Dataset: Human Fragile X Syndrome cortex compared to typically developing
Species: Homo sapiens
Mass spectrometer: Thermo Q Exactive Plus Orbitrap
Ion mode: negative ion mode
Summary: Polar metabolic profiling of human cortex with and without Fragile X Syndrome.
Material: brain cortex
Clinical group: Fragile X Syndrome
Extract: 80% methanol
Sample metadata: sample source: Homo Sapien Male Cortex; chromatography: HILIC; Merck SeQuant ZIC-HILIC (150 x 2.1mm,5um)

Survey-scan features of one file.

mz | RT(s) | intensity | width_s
149.044 | 475 | 1.6e5 | 19
201.801 | 475 | 1.2e5 | 23
190.035 | 475 | 1.1e5 | 43
272.944 | 475 | 7.8e4 | 15
248.044 | 475 | 7.7e4 | 17
270.946 | 475 | 6.8e4 | 18
430.146 | 475 | 6.7e4 | 11
391.018 | 475 | 6.1e4 | 17
259.105 | 475 | 5.7e4 | 17
220.082 | 475 | 5.4e4 | 25
261.055 | 475 | 5.3e4 | 17
212.020 | 475 | 5.0e4 | 14
175.060 | 475 | 4.8e4 | 11
364.136 | 475 | 4.7e4 | 11
158.846 | 475 | 4.2e4 | 20
307.097 | 475 | 8.5e4 | 16
336.111 | 475 | 5.8e4 | 9
457.137 | 476 | 1.8e5 | 10
78.918 | 476 | 1.7e5 | 17
245.114 | 476 | 1.4e5 | 17
134.894 | 476 | 1.3e5 | 24
175.072 | 476 | 1.0e5 | 14
249.109 | 476 | 6.1e4 | 11
300.130 | 476 | 4.4e4 | 7
350.031 | 476 | 3.6e4 | 14
331.174 | 476 | 3.3e4 | 16
246.057 | 477 | 6.6e4 | 18
232.083 | 477 | 6.0e4 | 17
289.124 | 477 | 5.3e4 | 17
456.141 | 477 | 4.8e4 | 13
320.101 | 477 | 3.2e4 | 21
253.131 | 478 | 3.1e5 | 15
85.028 | 478 | 2.3e5 | 26
112.987 | 478 | 1.6e5 | 33
382.551 | 478 | 1.6e5 | 29
83.013 | 478 | 1.2e5 | 27
243.027 | 478 | 7.1e4 | 15
258.066 | 478 | 7.0e4 | 12
487.148 | 478 | 4.9e4 | 13
154.067 | 478 | 4.5e4 | 7
